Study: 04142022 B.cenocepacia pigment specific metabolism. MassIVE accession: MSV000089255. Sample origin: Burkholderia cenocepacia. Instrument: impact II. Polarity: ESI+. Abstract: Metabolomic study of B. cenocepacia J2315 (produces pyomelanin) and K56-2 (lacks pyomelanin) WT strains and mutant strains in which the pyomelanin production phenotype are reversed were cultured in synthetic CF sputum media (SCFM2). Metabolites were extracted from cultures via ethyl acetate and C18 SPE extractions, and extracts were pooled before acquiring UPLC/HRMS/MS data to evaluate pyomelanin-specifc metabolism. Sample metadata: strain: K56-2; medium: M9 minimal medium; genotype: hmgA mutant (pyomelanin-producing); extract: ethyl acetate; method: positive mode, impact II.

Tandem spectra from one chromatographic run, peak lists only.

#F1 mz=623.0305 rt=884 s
strong (>30%): 623.0325 540.0065 393.9711 477.9902 475.9934
medium (5-30%): 558.0164 331.9540 455.9867 413.9783 351.9595 415.9733 125.9910 269.9373 115.0858 289.9431 353.9578 290.9274 291.9371 541.0076 311.9481 333.9486 287.9464 349.9668 329.9586

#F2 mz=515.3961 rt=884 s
strong (>30%): 350.2580 515.3954 231.1425 350.7596
medium (5-30%): 112.0277 223.0490 387.2430 131.0013 295.1941 313.2052 351.2612 331.2163 240.1496 95.0852
weak (<5%): 149.0119 85.0999 121.0327

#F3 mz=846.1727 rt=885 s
strong (>30%): 350.2573 515.3956 350.7596
medium (5-30%): 515.8970 351.2601 516.3981

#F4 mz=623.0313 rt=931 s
strong (>30%): 623.0322 540.0067 477.9892 393.9720
medium (5-30%): 455.9884 558.0179 413.9782 475.9933 331.9529 415.9718 351.9603 289.9424 165.0310 457.9833 125.9904 269.9370 373.9650 621.3089 541.0085 291.9377 290.9269 353.1876 329.9580 349.9643 411.9800 352.9433 395.9672 115.0857

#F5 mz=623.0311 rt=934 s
strong (>30%): 623.0313 540.0068 477.9896
medium (5-30%): 475.9940 393.9700 331.9531 455.9868 558.0157 415.9703 413.9768 289.9434 351.9594 125.9913 290.9258 291.9376 541.0068 329.9581 457.9818 115.0856 274.9317 269.9371 333.9483 395.9632 353.9557

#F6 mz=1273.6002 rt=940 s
strong (>30%): 637.3049 1273.6016 638.3084
medium (5-30%): 581.2422 639.3110

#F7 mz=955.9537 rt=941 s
strong (>30%): 637.3040 638.3080
medium (5-30%): 581.2424 582.2456 639.3115

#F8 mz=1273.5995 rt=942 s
strong (>30%): 637.3051 1273.6022 638.3083
medium (5-30%): 581.2421 639.3111
weak (<5%): 582.2460

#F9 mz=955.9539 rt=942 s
strong (>30%): 637.3049 638.3083 581.2425
medium (5-30%): 582.2457 639.3111

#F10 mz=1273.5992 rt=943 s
strong (>30%): 637.3057 638.3088
medium (5-30%): 1273.6023 581.2423 639.3120
weak (<5%): 582.2465

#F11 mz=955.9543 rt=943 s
strong (>30%): 637.3052 638.3085
medium (5-30%): 581.2426 582.2468 639.3121

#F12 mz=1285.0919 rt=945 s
strong (>30%): 637.3055 659.2867 1273.6010 638.3093 1274.6060 1285.0897
medium (5-30%): 660.2899 1275.6097 966.9476 966.4429 581.2433 639.3122 967.4468
weak (<5%): 661.2929 654.3297

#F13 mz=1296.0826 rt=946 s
strong (>30%): 659.2872 660.2911 1296.0867
medium (5-30%): 977.9376 977.4355 637.3062 978.4390 1293.5975 1294.1049 661.2937 1293.0879 638.3105 975.4569
weak (<5%): 978.9399 974.9531

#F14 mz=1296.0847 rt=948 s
strong (>30%): 659.2871 1296.0858 660.2908
medium (5-30%): 977.9376 977.4365 978.4379 637.3047 1293.6007 1294.1031 1293.0924 975.4578 661.2938 974.9594 638.3074 978.9409 975.9597
weak (<5%): 1292.5782

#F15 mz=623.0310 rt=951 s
strong (>30%): 623.0313 540.0056 393.9705 477.9886 475.9939
medium (5-30%): 455.9865 413.9772 558.0153 331.9539 415.9726 289.9431 351.9599 125.9912 269.9367 290.9273 353.9549 457.9838 541.0091 291.9374 373.9640 333.9492 287.9464 309.9513 274.9306 621.3089 349.9652 395.9669 352.9451

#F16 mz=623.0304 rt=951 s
strong (>30%): 623.0312 540.0065 477.9890 393.9702 475.9936
medium (5-30%): 558.0166 455.9871 331.9535 413.9764 415.9732 351.9595 289.9432 269.9369 290.9272 353.9552 125.9915 291.9386 333.9495 541.0098 457.9828 287.9483 329.9591 478.9903 274.9333 373.9644 267.9416 311.9484 309.9526

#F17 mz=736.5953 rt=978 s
strong (>30%): 381.2972
medium (5-30%): 378.2891 382.3006 557.4431 378.7914 563.5034 557.9443
weak (<5%): 564.5064

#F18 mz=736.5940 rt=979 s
strong (>30%): 381.2974
medium (5-30%): 378.2896 382.3006 563.5029 557.4431 378.7905 557.9456 564.5071

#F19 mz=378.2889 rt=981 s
strong (>30%): 378.2877 341.3036
medium (5-30%): 267.2682 341.2361 95.0855 131.0002 323.2269 112.0274 359.2467 85.1001 149.0119 342.3072 223.0488

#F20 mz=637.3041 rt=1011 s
strong (>30%): 637.3050 393.0855 337.0234
medium (5-30%): 147.1162 260.9940 394.0897
weak (<5%): 83.0485

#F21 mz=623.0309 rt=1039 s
strong (>30%): 623.0319 540.0062 477.9898 393.9706 558.0176 475.9957 455.9884
medium (5-30%): 331.9546 413.9764 415.9715 289.9436 351.9593 269.9380 290.9279 457.9844 125.9918 353.9580 541.0089 291.9384 349.9649 309.9516 333.9499 329.9572 287.9484 274.9310 373.9650 311.9463 267.9417

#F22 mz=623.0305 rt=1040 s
strong (>30%): 623.0320 540.0057 477.9887 393.9695
medium (5-30%): 558.0170 475.9931 455.9866 413.9769 415.9734 331.9525 289.9437 351.9600 269.9374 353.9556 125.9909 457.9858 395.9671 274.9303 287.9495 290.9279 291.9381 333.9492 267.9377 311.9471 541.0094 391.9745 309.9503 373.9623

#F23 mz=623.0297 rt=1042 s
strong (>30%): 623.0310 540.0059 477.9896 393.9701 558.0159 475.9943
medium (5-30%): 413.9775 455.9869 415.9741 331.9544 289.9442 351.9591 290.9280 309.9518 125.9917 291.9378 541.0095 287.9464 329.9595 267.9415 247.9334

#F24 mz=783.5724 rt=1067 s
strong (>30%): 393.2981 413.2663
medium (5-30%): 394.3011 414.2710 301.1420

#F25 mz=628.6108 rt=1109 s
strong (>30%): 628.6138 321.3271
medium (5-30%): 308.2959 119.0851 322.3299 120.0871

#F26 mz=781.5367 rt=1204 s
strong (>30%): 101.0708

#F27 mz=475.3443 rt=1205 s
strong (>30%): 193.0158 475.3454 249.0789
medium (5-30%): 267.0891 209.0112 150.9689 211.0267 283.0841 194.0158 152.9482 166.9640 265.0734 227.0230 136.9537 168.9431 207.0312 195.0131 182.9588 250.0817 200.9700 305.1412 251.0927 225.0069 339.1461 212.0266 284.0843
weak (<5%): 321.1372 323.1519

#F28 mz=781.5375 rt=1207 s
strong (>30%): 101.0705
medium (5-30%): 102.0728

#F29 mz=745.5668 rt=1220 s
strong (>30%): 745.5701 433.3030
medium (5-30%): 151.0840 434.3063 195.0023 603.5324 95.0850

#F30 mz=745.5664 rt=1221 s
strong (>30%): 745.5673 433.3042
medium (5-30%): 151.0832 434.3069 197.0888 603.5322 195.0032

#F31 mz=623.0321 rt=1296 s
strong (>30%): 623.0325 540.0065 115.0861 393.9683 331.9524 477.9890
medium (5-30%): 455.9863 475.9915

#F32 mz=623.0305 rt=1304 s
strong (>30%): 623.0323 540.0059 115.0863 477.9907 393.9699 475.9964 413.9762
medium (5-30%): 455.9886 331.9529 70.0654 415.9705

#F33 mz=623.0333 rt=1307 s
strong (>30%): 623.0319 540.0062 115.0867 413.9764 393.9695
medium (5-30%): 477.9919 475.9930

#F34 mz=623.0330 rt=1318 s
strong (>30%): 623.0312 115.0862 540.0055 393.9716 477.9881
medium (5-30%): 558.0145 455.9896 475.9951 413.9764

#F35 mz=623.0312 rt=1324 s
strong (>30%): 115.0870 623.0297 540.0049 477.9888 393.9733 475.9947 116.0702 331.9525
medium (5-30%): 70.0642

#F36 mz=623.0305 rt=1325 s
strong (>30%): 623.0327 115.0865 540.0034 393.9720 477.9879 455.9877 70.0652
medium (5-30%): 413.9764

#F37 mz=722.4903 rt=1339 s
strong (>30%): 663.4532 495.2660 551.3289 664.4566
medium (5-30%): 496.2705 439.2031 552.3310 685.4363 607.3904 665.4582 440.2080
weak (<5%): 608.3957 686.4355

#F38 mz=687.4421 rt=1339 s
strong (>30%): 685.4344
medium (5-30%): 687.4413

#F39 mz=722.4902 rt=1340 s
strong (>30%): 663.4525 495.2655 664.4559 551.3286
medium (5-30%): 496.2697 439.2044 552.3319 685.4356 607.3909 665.4612
weak (<5%): 440.2085 383.1423 608.3928

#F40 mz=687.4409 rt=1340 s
strong (>30%): 685.4352
medium (5-30%): 687.4424

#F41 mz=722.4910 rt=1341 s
strong (>30%): 663.4530 495.2659 664.4561 551.3301
medium (5-30%): 439.2036 496.2690 685.4329 552.3311 607.3910 665.4596 440.2058
weak (<5%): 608.3925

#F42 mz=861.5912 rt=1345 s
strong (>30%): 199.1436
medium (5-30%): 200.1469 197.1278

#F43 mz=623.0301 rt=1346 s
strong (>30%): 623.0306 115.0864 540.0081 393.9716 415.9706

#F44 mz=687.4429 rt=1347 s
strong (>30%): 685.4344
medium (5-30%): 687.4410

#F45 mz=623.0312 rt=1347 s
strong (>30%): 623.0326 115.0864 540.0064 393.9716 477.9884
medium (5-30%): 475.9958 558.0173

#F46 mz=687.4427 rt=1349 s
strong (>30%): 685.4353
medium (5-30%): 687.4418

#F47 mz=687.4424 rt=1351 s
strong (>30%): 685.4344
medium (5-30%): 687.4419

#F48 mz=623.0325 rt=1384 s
strong (>30%): 623.0312 540.0068 477.9892 393.9701 558.0156
medium (5-30%): 475.9937 455.9856 413.9763 331.9542 415.9735 351.9585 269.9373 289.9418 115.0863 287.9461

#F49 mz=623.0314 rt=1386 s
strong (>30%): 623.0320 540.0056 477.9896 393.9705 475.9934
medium (5-30%): 455.9875 558.0159 331.9533 415.9743 413.9776 351.9612 289.9433 291.9381 269.9356 125.9912 353.9562 311.9483 115.0871 541.0092 290.9282 395.9656

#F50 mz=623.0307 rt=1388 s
strong (>30%): 623.0313 540.0055 477.9887 393.9700
medium (5-30%): 475.9937 558.0168 455.9883 331.9529 415.9728 413.9761 351.9606 289.9437 291.9379 125.9906 373.9639

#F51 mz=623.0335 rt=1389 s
strong (>30%): 623.0308 540.0048 477.9904 393.9716
medium (5-30%): 455.9872 413.9762 331.9539 475.9923 558.0158 351.9618 415.9715 289.9435 329.9585 353.9554 269.9356 333.9496 541.0070 457.9821 290.9280
